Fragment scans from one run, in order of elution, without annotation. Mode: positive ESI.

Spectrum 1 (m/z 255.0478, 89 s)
102.933 (9)
134.954 (27)
135.120 (9)
136.895 (23)
163.144 (8)
176.035 (11)
178.945 (100)
178.997 (8)
179.068 (10)
185.976 (9)
196.956 (24)
197.969 (9)
204.956 (9)
207.211 (10)
212.980 (11)
222.024 (12)
227.100 (9)
237.005 (10)

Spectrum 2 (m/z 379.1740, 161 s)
109.101 (4)
185.114 (100)
186.119 (8)
189.051 (7)
211.030 (5)
238.101 (4)
245.079 (5)
377.155 (10)
377.229 (9)
379.173 (17)

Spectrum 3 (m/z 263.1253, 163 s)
90.915 (7)
127.069 (7)
145.069 (7)
147.112 (12)
151.075 (8)
162.104 (9)
182.085 (11)
185.114 (100)
186.114 (11)
200.103 (8)
205.016 (15)
206.023 (11)
206.078 (7)
212.087 (8)
218.117 (12)
220.099 (22)
261.129 (12)
263.124 (52)

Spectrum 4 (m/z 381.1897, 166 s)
185.114 (100)
186.116 (12)
197.113 (6)
219.097 (5)
379.173 (7)
381.187 (24)

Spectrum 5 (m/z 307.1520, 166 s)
95.051 (13)
133.098 (16)
157.051 (18)
179.102 (19)
185.054 (17)
185.130 (19)
197.116 (17)
238.149 (14)
245.082 (16)
259.172 (17)
269.153 (17)
273.153 (18)
289.139 (20)
292.157 (20)
305.101 (15)
305.132 (58)
305.169 (25)
307.150 (100)

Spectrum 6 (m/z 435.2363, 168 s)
133.097 (16)
137.037 (14)
179.105 (14)
195.077 (13)
197.117 (40)
209.076 (15)
219.096 (14)
236.123 (29)
237.109 (26)
239.119 (22)
240.132 (17)
241.104 (23)
253.104 (28)
335.175 (13)
395.144 (14)
432.208 (14)
433.217 (32)
435.232 (100)

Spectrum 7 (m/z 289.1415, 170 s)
105.069 (29)
106.072 (17)
121.097 (16)
141.072 (18)
145.065 (18)
145.099 (19)
151.071 (24)
153.087 (17)
155.084 (15)
159.078 (20)
161.092 (16)
171.083 (18)
246.108 (17)
251.116 (17)
270.146 (29)
271.170 (17)
287.173 (15)
289.137 (100)

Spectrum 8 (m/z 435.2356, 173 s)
145.103 (16)
191.106 (12)
192.075 (11)
195.067 (11)
217.103 (13)
223.123 (14)
231.102 (14)
245.111 (13)
261.116 (12)
317.167 (11)
319.150 (12)
335.175 (36)
345.167 (14)
355.125 (11)
357.199 (12)
417.228 (17)
433.217 (50)
435.233 (100)

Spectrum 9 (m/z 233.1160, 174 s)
96.047 (44)
105.068 (100)
107.091 (53)
109.001 (48)
132.997 (49)
137.093 (60)
143.083 (64)
156.045 (48)
165.126 (47)
187.145 (67)
191.143 (59)
192.064 (48)
193.055 (81)
213.001 (51)
216.133 (61)
217.157 (50)
231.092 (55)
231.144 (63)

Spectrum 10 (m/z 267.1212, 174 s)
106.896 (11)
135.079 (17)
140.996 (12)
143.085 (13)
153.072 (20)
162.052 (12)
163.110 (18)
169.111 (12)
176.066 (12)
209.131 (16)
217.083 (13)
237.109 (12)
248.132 (24)
255.116 (11)
265.107 (22)
265.140 (70)
265.192 (18)
267.120 (100)

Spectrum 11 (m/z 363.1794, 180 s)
109.099 (1)
189.050 (6)
190.058 (2)
215.066 (2)
219.061 (2)
275.088 (6)
287.130 (2)
289.098 (2)
289.145 (1)
311.159 (2)
344.180 (2)
345.163 (7)
345.205 (1)
360.221 (2)
361.112 (2)
361.160 (35)
361.227 (2)
363.175 (100)

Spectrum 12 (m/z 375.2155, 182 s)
131.084 (12)
137.057 (13)
159.077 (9)
189.019 (10)
193.046 (9)
207.096 (8)
221.113 (8)
313.175 (9)
316.193 (9)
316.218 (8)
319.151 (11)
329.164 (8)
343.185 (11)
357.203 (14)
359.181 (9)
373.125 (9)
373.197 (58)
375.213 (100)

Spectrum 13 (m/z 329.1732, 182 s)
135.116 (7)
143.082 (9)
163.076 (11)
165.051 (8)
169.119 (28)
172.082 (7)
177.080 (10)
197.132 (8)
229.153 (10)
247.168 (11)
249.139 (7)
265.179 (9)
271.166 (15)
285.187 (9)
293.174 (29)
294.178 (8)
313.179 (10)
327.155 (100)

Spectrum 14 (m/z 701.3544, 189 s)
165.088 (7)
189.050 (36)
190.053 (8)
335.172 (7)
345.166 (12)
347.182 (11)
355.190 (7)
357.204 (6)
359.144 (9)
359.218 (23)
361.161 (100)
362.167 (30)
363.176 (79)
364.178 (30)
365.186 (6)
375.209 (8)
377.157 (6)
379.173 (8)

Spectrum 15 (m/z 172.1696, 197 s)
49.076 (6)
116.108 (10)
117.109 (3)
125.096 (3)
130.050 (3)
130.156 (20)
145.097 (5)
156.076 (5)
156.101 (4)
156.960 (3)
158.105 (4)
163.073 (4)
172.168 (100)

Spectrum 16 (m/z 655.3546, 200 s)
153.053 (8)
207.032 (10)
219.056 (9)
273.182 (7)
331.186 (100)
332.188 (32)
335.181 (43)
336.190 (8)
341.210 (19)
343.189 (7)
345.162 (18)
346.161 (8)
347.147 (32)
348.174 (8)
357.204 (7)
365.162 (8)
653.320 (7)
655.347 (25)

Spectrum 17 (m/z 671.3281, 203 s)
187.105 (15)
189.050 (25)
331.186 (100)
332.185 (27)
333.187 (13)
341.211 (24)
345.110 (20)
347.151 (21)
353.173 (30)
357.205 (27)
359.222 (33)
361.158 (21)
362.162 (16)
363.125 (60)
363.214 (13)
364.133 (16)
669.373 (15)
671.330 (20)

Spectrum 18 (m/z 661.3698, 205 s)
279.193 (12)
305.169 (11)
331.186 (100)
332.194 (12)
333.165 (11)
339.187 (28)
343.152 (11)
343.221 (13)
345.190 (11)
351.200 (11)
353.170 (62)
354.173 (16)
357.203 (28)
358.213 (12)
359.216 (19)
433.255 (11)
607.295 (12)
659.363 (24)

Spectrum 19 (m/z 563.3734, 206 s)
128.057 (13)
132.065 (13)
157.066 (13)
193.094 (21)
214.124 (13)
229.158 (13)
233.097 (17)
235.111 (16)
260.074 (13)
273.189 (14)
275.120 (13)
288.180 (14)
305.156 (18)
337.199 (15)
342.159 (13)
546.376 (18)
561.344 (30)
563.368 (100)

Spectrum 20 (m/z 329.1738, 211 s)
129.066 (1)
147.032 (1)
161.130 (1)
174.092 (1)
175.071 (1)
190.123 (1)
215.064 (2)
238.101 (1)
267.091 (1)
270.184 (3)
277.993 (1)
285.150 (1)
288.192 (2)
289.154 (1)
295.173 (1)
327.152 (5)
327.194 (3)
329.172 (100)

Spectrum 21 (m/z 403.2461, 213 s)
151.075 (9)
158.070 (11)
196.952 (9)
237.096 (9)
260.125 (10)
261.204 (10)
279.172 (10)
313.198 (10)
326.192 (9)
343.101 (11)
344.158 (9)
346.154 (10)
365.202 (9)
369.233 (14)
400.219 (12)
401.191 (16)
401.227 (50)
403.244 (100)

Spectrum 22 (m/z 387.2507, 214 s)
131.051 (12)
154.086 (8)
165.052 (11)
185.098 (11)
189.090 (14)
205.083 (10)
213.085 (9)
217.083 (10)
217.151 (14)
226.081 (9)
227.138 (9)
245.150 (9)
253.047 (9)
285.141 (11)
308.973 (9)
338.674 (9)
385.235 (13)
387.249 (100)

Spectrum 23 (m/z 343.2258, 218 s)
109.065 (2)
131.085 (3)
143.092 (3)
187.070 (3)
201.119 (2)
216.072 (3)
245.078 (3)
246.155 (4)
249.982 (2)
257.077 (3)
263.146 (3)
322.700 (3)
323.201 (3)
328.163 (5)
341.180 (3)
341.208 (9)
341.263 (2)
343.223 (100)

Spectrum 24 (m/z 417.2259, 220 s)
132.069 (9)
145.098 (11)
167.072 (9)
201.127 (12)
203.141 (10)
216.091 (9)
217.122 (14)
231.173 (11)
305.140 (11)
315.192 (10)
317.112 (12)
343.224 (32)
355.187 (11)
383.181 (16)
401.217 (9)
414.290 (9)
415.208 (41)
417.223 (100)

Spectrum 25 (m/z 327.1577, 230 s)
106.068 (7)
141.069 (8)
149.056 (9)
152.075 (8)
157.098 (9)
177.164 (7)
182.093 (9)
184.130 (8)
200.099 (7)
203.140 (9)
205.125 (7)
237.167 (8)
242.066 (9)
251.195 (8)
289.133 (9)
293.188 (8)
297.224 (8)
327.155 (100)

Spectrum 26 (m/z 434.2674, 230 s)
117.066 (8)
120.087 (8)
133.104 (8)
155.089 (7)
157.083 (8)
167.091 (8)
169.127 (8)
216.147 (7)
233.123 (8)
267.127 (10)
330.158 (10)
335.120 (7)
345.132 (10)
357.205 (20)
395.295 (7)
431.221 (9)
432.260 (13)
434.265 (100)

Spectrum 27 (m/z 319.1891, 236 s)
91.056 (9)
129.070 (9)
155.084 (14)
157.058 (11)
175.077 (10)
196.101 (9)
208.107 (10)
225.086 (9)
227.097 (10)
237.133 (9)
247.164 (9)
257.148 (12)
261.140 (9)
275.217 (9)
277.153 (10)
281.188 (10)
316.236 (9)
319.187 (100)

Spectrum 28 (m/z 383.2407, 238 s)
150.054 (12)
156.038 (24)
169.045 (15)
181.121 (14)
195.134 (16)
240.127 (13)
266.084 (11)
269.138 (16)
274.193 (12)
281.133 (46)
282.137 (13)
349.241 (12)
363.140 (14)
365.225 (24)
367.191 (15)
381.217 (12)
381.261 (73)
383.240 (100)

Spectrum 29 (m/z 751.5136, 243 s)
151.114 (11)
163.076 (13)
215.053 (8)
233.124 (8)
327.228 (24)
328.226 (10)
381.258 (15)
382.264 (10)
387.248 (100)
388.251 (14)
389.249 (13)
391.211 (8)
392.304 (9)
421.251 (12)
430.185 (10)
434.269 (10)
456.199 (11)
749.374 (12)

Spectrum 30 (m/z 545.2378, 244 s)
121.106 (8)
149.093 (10)
171.084 (8)
221.090 (8)
232.746 (8)
253.094 (9)
279.176 (8)
299.107 (9)
305.168 (9)
393.173 (8)
459.167 (8)
462.167 (9)
478.190 (9)
497.301 (8)
542.347 (8)
543.295 (13)
543.332 (20)
545.234 (100)

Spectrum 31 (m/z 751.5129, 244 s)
175.112 (5)
180.010 (5)
231.131 (5)
251.057 (5)
267.141 (5)
291.123 (5)
299.169 (7)
323.136 (5)
327.230 (7)
328.228 (7)
383.237 (7)
387.250 (100)
388.252 (21)
390.196 (6)
392.309 (8)
395.212 (6)
749.413 (11)
751.517 (7)

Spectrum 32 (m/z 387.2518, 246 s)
109.099 (4)
139.935 (3)
157.104 (2)
159.080 (3)
161.131 (4)
172.140 (3)
205.130 (2)
224.060 (3)
234.039 (3)
235.167 (3)
241.165 (3)
244.151 (3)
247.120 (3)
262.845 (3)
327.229 (14)
328.231 (3)
353.264 (4)
387.250 (100)

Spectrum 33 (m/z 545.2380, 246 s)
94.074 (3)
107.087 (3)
127.072 (3)
133.101 (3)
137.065 (3)
139.004 (4)
167.037 (4)
185.095 (3)
226.076 (3)
236.099 (3)
253.104 (6)
311.052 (3)
325.951 (3)
459.161 (12)
460.169 (4)
487.304 (4)
543.309 (3)
545.235 (100)

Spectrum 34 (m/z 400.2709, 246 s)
119.082 (12)
142.087 (12)
144.100 (15)
167.148 (14)
213.152 (12)
223.133 (9)
281.211 (15)
293.211 (17)
335.257 (100)
336.259 (49)
348.252 (9)
363.248 (10)
366.263 (11)
369.701 (9)
381.260 (66)
382.264 (35)
383.265 (15)
398.265 (9)

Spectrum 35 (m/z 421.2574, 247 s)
153.107 (5)
178.975 (5)
204.094 (4)
233.154 (5)
252.155 (5)
253.098 (7)
272.098 (4)
275.243 (5)
283.114 (4)
306.130 (52)
307.132 (13)
323.201 (5)
353.163 (4)
400.282 (4)
404.243 (5)
405.959 (5)
419.237 (8)
421.255 (100)

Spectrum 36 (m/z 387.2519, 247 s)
137.135 (8)
152.077 (9)
157.098 (8)
159.118 (8)
163.110 (7)
197.151 (8)
227.169 (7)
231.130 (8)
252.064 (8)
300.086 (8)
311.129 (12)
326.081 (8)
327.227 (14)
349.198 (10)
374.154 (8)
385.202 (11)
385.235 (11)
387.251 (100)

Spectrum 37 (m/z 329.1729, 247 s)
105.068 (34)
109.099 (11)
135.075 (10)
143.085 (14)
180.074 (8)
199.072 (10)
200.079 (87)
201.080 (14)
213.082 (19)
253.156 (10)
271.209 (10)
277.178 (26)
287.140 (12)
289.151 (13)
310.178 (21)
311.162 (12)
327.154 (100)
329.172 (37)

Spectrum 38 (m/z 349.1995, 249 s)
116.993 (2)
131.083 (4)
141.133 (2)
147.118 (2)
148.910 (2)
165.146 (2)
185.027 (3)
201.101 (2)
239.121 (3)
247.030 (3)
260.138 (2)
269.063 (3)
290.146 (3)
331.203 (2)
333.155 (2)
347.007 (3)
347.220 (7)
349.197 (100)

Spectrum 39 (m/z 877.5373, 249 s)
185.079 (9)
198.087 (27)
199.093 (4)
266.112 (6)
267.121 (12)
292.165 (5)
320.161 (5)
321.169 (10)
432.247 (8)
450.259 (100)
451.263 (19)
452.266 (5)

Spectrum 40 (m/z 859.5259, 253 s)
185.078 (5)
198.087 (20)
266.113 (8)
267.120 (11)
292.162 (4)
310.178 (4)
321.168 (10)
338.166 (5)
362.171 (16)
363.173 (5)
432.249 (100)
433.254 (29)
434.253 (7)
448.239 (6)
450.259 (73)
451.262 (21)

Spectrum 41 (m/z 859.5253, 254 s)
198.086 (11)
266.113 (9)
267.120 (8)
321.167 (5)
362.170 (19)
363.174 (8)
432.250 (100)
433.253 (31)
434.254 (14)
450.259 (56)
451.263 (21)
452.267 (5)

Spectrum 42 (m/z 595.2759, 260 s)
143.074 (8)
147.116 (8)
149.056 (9)
163.038 (8)
199.030 (9)
200.161 (10)
225.095 (10)
271.052 (8)
273.202 (16)
326.044 (10)
334.155 (8)
388.208 (10)
410.116 (9)
423.198 (9)
473.250 (9)
486.254 (9)
576.352 (9)
595.270 (100)

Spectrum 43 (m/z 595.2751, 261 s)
175.080 (9)
180.069 (8)
187.052 (8)
201.125 (8)
217.092 (9)
237.118 (9)
245.113 (11)
261.105 (8)
271.206 (9)
329.168 (9)
333.163 (9)
366.017 (8)
369.152 (12)
403.229 (9)
413.157 (8)
453.246 (10)
592.333 (8)
595.270 (100)

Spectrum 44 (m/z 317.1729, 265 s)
100.928 (6)
109.097 (5)
122.977 (5)
143.089 (4)
153.100 (5)
155.084 (4)
158.965 (6)
163.069 (5)
179.103 (5)
180.982 (7)
211.145 (6)
227.190 (5)
297.178 (6)
299.198 (5)
315.144 (6)
315.194 (23)
315.223 (17)
317.172 (100)

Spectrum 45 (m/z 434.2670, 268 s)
151.114 (5)
177.093 (5)
185.139 (5)
188.026 (5)
198.086 (8)
202.078 (5)
259.125 (5)
311.176 (5)
317.168 (5)
322.175 (5)
346.141 (5)
359.154 (6)
359.217 (5)
374.127 (5)
431.248 (7)
431.281 (7)
432.325 (6)
434.265 (100)

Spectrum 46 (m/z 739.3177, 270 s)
150.096 (3)
156.144 (3)
163.020 (3)
164.048 (3)
173.086 (3)
180.106 (3)
322.146 (4)
333.145 (3)
350.650 (3)
397.149 (3)
419.218 (3)
434.271 (4)
450.257 (3)
463.230 (3)
567.250 (4)
736.356 (4)
736.459 (3)
739.315 (100)

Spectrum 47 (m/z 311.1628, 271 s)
115.055 (3)
147.114 (4)
151.111 (2)
157.085 (2)
228.106 (2)
233.112 (14)
241.088 (3)
269.161 (3)
273.183 (3)
276.113 (2)
279.227 (2)
280.142 (2)
284.167 (6)
293.178 (3)
309.132 (3)
309.168 (4)
309.215 (5)
311.161 (100)

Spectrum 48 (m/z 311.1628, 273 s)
94.989 (2)
143.115 (1)
157.105 (1)
176.079 (1)
233.113 (4)
241.084 (2)
243.089 (1)
271.121 (1)
273.159 (1)
273.182 (2)
279.226 (2)
280.145 (1)
284.173 (2)
296.692 (1)
300.161 (1)
309.176 (2)
309.210 (2)
311.161 (100)

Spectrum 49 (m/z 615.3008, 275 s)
151.114 (10)
203.174 (8)
213.088 (7)
218.124 (6)
241.077 (9)
267.053 (7)
310.178 (8)
311.161 (100)
312.164 (29)
327.159 (23)
329.169 (18)
331.215 (7)
345.135 (9)
363.103 (7)
467.251 (7)
529.251 (9)
612.359 (7)
615.301 (9)

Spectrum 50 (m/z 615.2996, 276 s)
145.100 (10)
185.095 (6)
198.021 (7)
243.074 (6)
261.067 (6)
305.197 (6)
310.181 (7)
311.162 (100)
312.164 (25)
326.139 (9)
327.155 (11)
329.177 (17)
333.174 (6)
397.202 (7)
529.264 (7)
564.314 (7)
613.339 (12)
615.305 (8)

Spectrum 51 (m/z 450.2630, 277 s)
105.067 (4)
198.087 (6)
267.124 (10)
281.139 (4)
310.137 (12)
322.142 (100)
323.146 (23)
324.146 (6)
345.140 (6)
433.261 (4)
450.259 (54)

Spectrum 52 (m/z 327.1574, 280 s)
105.068 (6)
137.061 (9)
163.155 (8)
165.123 (6)
190.072 (7)
205.019 (7)
216.170 (8)
229.078 (6)
245.768 (6)
246.114 (6)
249.017 (7)
270.188 (7)
273.156 (8)
283.245 (7)
294.232 (6)
305.119 (6)
325.247 (7)
327.153 (100)

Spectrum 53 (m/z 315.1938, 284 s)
155.087 (4)
156.144 (3)
171.007 (3)
198.100 (3)
207.037 (3)
209.141 (3)
236.102 (3)
237.147 (3)
251.183 (3)
255.212 (3)
257.182 (3)
258.185 (3)
276.191 (4)
289.683 (3)
305.158 (3)
313.180 (21)
313.250 (4)
315.191 (100)

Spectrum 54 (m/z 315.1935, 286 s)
131.086 (3)
155.087 (3)
173.095 (3)
179.037 (3)
191.111 (3)
199.106 (3)
214.103 (3)
219.104 (4)
243.133 (3)
250.112 (3)
254.074 (3)
257.151 (4)
271.206 (3)
272.200 (3)
284.093 (3)
313.174 (34)
313.235 (3)
315.192 (100)

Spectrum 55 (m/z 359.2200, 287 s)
109.065 (5)
135.002 (5)
185.095 (7)
202.157 (5)
203.131 (5)
205.014 (5)
219.060 (10)
253.158 (6)
257.091 (7)
269.194 (5)
273.185 (5)
278.947 (5)
297.142 (8)
326.181 (5)
339.197 (13)
343.225 (7)
357.202 (30)
359.218 (100)

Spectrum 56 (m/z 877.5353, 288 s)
185.085 (9)
198.088 (24)
264.138 (15)
266.114 (41)
280.129 (12)
281.140 (17)
310.142 (23)
376.198 (8)
378.169 (19)
379.170 (7)
432.251 (8)
446.222 (8)
449.251 (7)
450.262 (100)
450.312 (12)
451.265 (37)
452.271 (9)
466.252 (7)

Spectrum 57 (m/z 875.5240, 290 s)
198.088 (19)
264.134 (7)
266.113 (39)
280.126 (8)
281.134 (27)
310.141 (6)
322.133 (5)
378.168 (9)
379.172 (5)
432.248 (12)
433.258 (5)
434.262 (5)
448.242 (8)
449.245 (7)
450.261 (100)
451.266 (23)
576.315 (5)
875.516 (24)

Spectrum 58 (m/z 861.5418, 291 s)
93.013 (11)
198.093 (11)
266.114 (29)
271.098 (11)
273.130 (11)
280.125 (13)
281.137 (19)
282.138 (13)
300.113 (10)
432.249 (57)
433.252 (27)
434.264 (48)
435.262 (18)
448.237 (15)
450.260 (100)
451.261 (53)
665.683 (11)
692.811 (10)

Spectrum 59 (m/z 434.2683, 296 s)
144.040 (4)
147.116 (5)
165.049 (4)
193.095 (4)
212.957 (4)
216.073 (4)
221.073 (4)
240.140 (4)
255.132 (4)
255.183 (4)
266.113 (13)
267.121 (6)
267.173 (4)
309.257 (4)
327.130 (4)
355.182 (4)
432.251 (56)
434.265 (100)

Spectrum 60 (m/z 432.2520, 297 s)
98.081 (3)
113.097 (2)
131.953 (2)
133.107 (3)
170.057 (3)
173.132 (2)
198.086 (2)
239.186 (2)
266.113 (11)
267.122 (3)
283.168 (2)
307.164 (2)
310.013 (2)
313.186 (2)
368.680 (2)
430.231 (5)
430.291 (3)
432.250 (100)

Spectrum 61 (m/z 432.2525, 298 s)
125.060 (2)
149.059 (2)
152.082 (2)
177.103 (2)
266.114 (8)
267.120 (3)
269.041 (2)
288.160 (2)
320.887 (2)
321.058 (2)
323.208 (2)
359.773 (2)
371.144 (2)
388.225 (2)
394.682 (2)
430.183 (3)
430.235 (2)
432.250 (100)

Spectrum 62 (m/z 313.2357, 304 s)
105.029 (1)
117.070 (1)
165.159 (1)
171.084 (1)
181.123 (1)
195.116 (1)
199.146 (1)
221.046 (1)
221.150 (1)
233.120 (1)
235.127 (1)
235.161 (1)
275.854 (1)
293.141 (1)
295.117 (1)
311.161 (1)
311.308 (1)
313.234 (100)

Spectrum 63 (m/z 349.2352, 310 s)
135.122 (8)
147.048 (8)
149.131 (13)
157.130 (8)
253.782 (8)
262.048 (8)
305.283 (8)
317.278 (13)
318.182 (8)
322.057 (8)
326.131 (9)
332.228 (8)
332.321 (9)
333.272 (9)
335.291 (14)
347.177 (8)
347.222 (16)
349.233 (100)

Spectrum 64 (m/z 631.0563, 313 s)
144.918 (10)
172.119 (10)
318.240 (100)
319.169 (10)
319.243 (29)
336.263 (11)
363.218 (13)
396.067 (19)
398.060 (11)
549.074 (16)
559.333 (13)
593.075 (43)
595.072 (16)
628.361 (13)
629.050 (55)
629.303 (10)
629.428 (11)
631.051 (41)

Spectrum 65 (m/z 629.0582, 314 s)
110.078 (9)
133.062 (9)
141.069 (9)
152.069 (10)
242.284 (12)
318.239 (100)
319.247 (14)
323.158 (12)
329.200 (9)
337.257 (16)
373.203 (12)
396.063 (40)
398.065 (20)
398.225 (10)
593.078 (29)
626.375 (10)
627.347 (13)
629.058 (46)

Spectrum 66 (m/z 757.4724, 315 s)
153.053 (9)
169.078 (9)
205.123 (11)
215.153 (10)
253.196 (9)
261.123 (11)
299.122 (11)
319.240 (11)
353.216 (9)
363.209 (9)
365.199 (11)
446.223 (17)
450.238 (9)
462.257 (11)
585.467 (9)
591.319 (10)
755.391 (9)
757.468 (100)

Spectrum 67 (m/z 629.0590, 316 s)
175.075 (9)
209.080 (13)
222.080 (12)
231.105 (9)
242.285 (12)
243.213 (9)
304.168 (9)
306.056 (9)
318.238 (100)
319.236 (25)
329.177 (18)
334.243 (10)
336.251 (10)
337.245 (12)
573.353 (18)
593.076 (12)
594.070 (10)
627.282 (11)

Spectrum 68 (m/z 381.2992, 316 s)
131.081 (8)
133.078 (9)
133.105 (8)
149.093 (8)
197.039 (10)
197.134 (8)
221.114 (9)
222.092 (8)
227.106 (9)
247.102 (8)
281.185 (9)
302.044 (8)
305.172 (9)
340.171 (10)
347.174 (8)
347.259 (8)
379.316 (9)
381.296 (100)

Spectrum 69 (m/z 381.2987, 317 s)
110.103 (6)
111.049 (6)
141.103 (7)
163.117 (6)
214.028 (6)
221.114 (6)
221.151 (6)
235.872 (6)
255.153 (8)
303.163 (6)
305.189 (9)
341.115 (6)
343.184 (6)
361.103 (7)
373.657 (6)
374.866 (6)
379.235 (8)
381.295 (100)

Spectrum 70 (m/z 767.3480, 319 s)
125.101 (5)
160.081 (5)
193.017 (4)
193.056 (5)
206.115 (6)
307.185 (5)
313.179 (4)
326.214 (5)
336.244 (7)
380.145 (5)
395.163 (6)
424.932 (5)
434.263 (5)
441.480 (5)
446.235 (5)
447.234 (5)
764.369 (4)
767.347 (100)

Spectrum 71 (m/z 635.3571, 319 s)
200.088 (8)
203.140 (8)
220.103 (9)
227.082 (9)
229.083 (38)
249.168 (8)
319.248 (11)
323.142 (11)
324.195 (9)
329.172 (100)
330.174 (33)
331.179 (11)
336.250 (17)
351.158 (9)
575.333 (9)
621.057 (8)
632.347 (9)
635.361 (14)

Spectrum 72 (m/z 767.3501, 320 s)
139.074 (3)
231.092 (3)
331.201 (4)
337.263 (3)
351.150 (4)
369.158 (3)
381.297 (4)
392.731 (3)
398.245 (3)
420.177 (2)
422.194 (3)
463.247 (3)
464.236 (3)
601.321 (3)
676.805 (3)
765.406 (4)
765.465 (3)
767.348 (100)

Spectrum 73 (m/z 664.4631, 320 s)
97.887 (28)
109.065 (27)
161.051 (28)
173.053 (41)
183.075 (28)
229.081 (33)
247.133 (33)
255.160 (28)
282.087 (26)
291.156 (48)
345.142 (29)
358.133 (29)
359.224 (38)
360.213 (37)
463.276 (28)
469.219 (29)
647.447 (49)
664.464 (100)

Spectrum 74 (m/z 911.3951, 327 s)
113.059 (9)
117.070 (10)
151.072 (11)
173.095 (10)
183.070 (10)
201.094 (10)
227.085 (10)
319.223 (11)
349.131 (10)
391.245 (11)
419.174 (11)
432.270 (13)
523.284 (10)
548.170 (9)
554.737 (10)
681.307 (10)
908.510 (11)
911.386 (100)

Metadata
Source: Cyanobacteria
Acquired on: maXis
Preparation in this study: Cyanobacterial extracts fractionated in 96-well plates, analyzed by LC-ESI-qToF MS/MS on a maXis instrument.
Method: LC-ESI-qToF MS/MS, maXis
Title: Cyanobacteria
